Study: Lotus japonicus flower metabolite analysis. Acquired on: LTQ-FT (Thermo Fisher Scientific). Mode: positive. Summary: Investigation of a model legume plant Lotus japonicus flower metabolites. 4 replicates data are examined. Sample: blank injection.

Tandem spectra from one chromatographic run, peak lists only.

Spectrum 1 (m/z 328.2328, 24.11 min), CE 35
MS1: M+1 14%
283.1854=100 284.2473=12

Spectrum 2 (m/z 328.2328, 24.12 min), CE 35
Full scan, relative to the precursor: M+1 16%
283.1547=100 284.1736=10

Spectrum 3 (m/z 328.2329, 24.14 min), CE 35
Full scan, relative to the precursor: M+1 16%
283.1265=100 284.1607=11

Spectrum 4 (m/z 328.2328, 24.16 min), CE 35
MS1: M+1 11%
283.1307=100 284.2009=13

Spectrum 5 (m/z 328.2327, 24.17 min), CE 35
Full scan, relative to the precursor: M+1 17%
283.1775=100 284.2627=11

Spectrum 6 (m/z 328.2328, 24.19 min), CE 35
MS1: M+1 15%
283.1177=100 284.1272=11

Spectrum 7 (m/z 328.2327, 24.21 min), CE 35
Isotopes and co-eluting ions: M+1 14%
283.0886=100 284.1215=13

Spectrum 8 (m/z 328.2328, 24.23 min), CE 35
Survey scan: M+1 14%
283.1052=100 284.1900=12

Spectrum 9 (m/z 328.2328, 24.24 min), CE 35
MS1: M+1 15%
283.1496=100 284.2647=11

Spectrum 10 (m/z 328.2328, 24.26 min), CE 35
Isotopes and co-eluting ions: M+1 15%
283.1487=100 284.1879=11

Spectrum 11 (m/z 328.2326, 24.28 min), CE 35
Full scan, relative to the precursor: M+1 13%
283.1583=100 284.1518=9

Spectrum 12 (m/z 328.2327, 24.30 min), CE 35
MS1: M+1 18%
283.1275=100 284.1099=12

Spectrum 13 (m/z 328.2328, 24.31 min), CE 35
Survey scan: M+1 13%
283.1164=100 284.1781=14

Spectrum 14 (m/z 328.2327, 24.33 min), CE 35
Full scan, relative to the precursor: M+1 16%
283.1460=100 284.1243=11

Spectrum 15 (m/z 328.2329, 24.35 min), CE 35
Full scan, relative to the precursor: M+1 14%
283.1373=100 284.2325=11

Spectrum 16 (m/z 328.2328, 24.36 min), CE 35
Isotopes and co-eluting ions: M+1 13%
283.1395=100 284.2643=11

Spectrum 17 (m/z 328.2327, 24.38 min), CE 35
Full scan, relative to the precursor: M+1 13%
283.0819=100 284.1386=11

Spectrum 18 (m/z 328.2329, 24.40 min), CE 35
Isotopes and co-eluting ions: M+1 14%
283.1376=100 284.2890=12

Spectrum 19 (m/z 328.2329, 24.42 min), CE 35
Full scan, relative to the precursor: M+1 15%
283.1741=100 284.1653=11

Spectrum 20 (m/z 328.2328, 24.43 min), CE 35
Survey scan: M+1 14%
283.1249=100 284.1851=13

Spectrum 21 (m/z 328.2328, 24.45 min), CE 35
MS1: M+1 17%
283.0989=100 284.2276=13

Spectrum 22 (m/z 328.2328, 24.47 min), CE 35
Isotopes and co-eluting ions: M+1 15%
283.1526=100 284.1802=11

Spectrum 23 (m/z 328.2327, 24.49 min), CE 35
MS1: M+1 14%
283.1597=100 284.2770=13

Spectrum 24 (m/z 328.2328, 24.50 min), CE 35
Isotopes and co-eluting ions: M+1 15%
283.1688=100 284.2205=12

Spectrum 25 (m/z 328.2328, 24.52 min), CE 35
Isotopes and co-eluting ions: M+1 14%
283.1489=100 284.1516=11

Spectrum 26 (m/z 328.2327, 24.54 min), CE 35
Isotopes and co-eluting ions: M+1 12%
283.1404=100 284.1238=13

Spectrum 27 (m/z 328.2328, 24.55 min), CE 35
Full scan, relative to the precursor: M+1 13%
283.1696=100 284.1497=11

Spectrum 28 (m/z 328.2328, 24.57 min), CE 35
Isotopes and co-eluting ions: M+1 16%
283.1851=100 284.1607=11

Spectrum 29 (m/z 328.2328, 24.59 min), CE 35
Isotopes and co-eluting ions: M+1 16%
283.1142=100 284.2703=11

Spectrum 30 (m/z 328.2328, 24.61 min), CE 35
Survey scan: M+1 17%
283.1883=100 284.2713=12
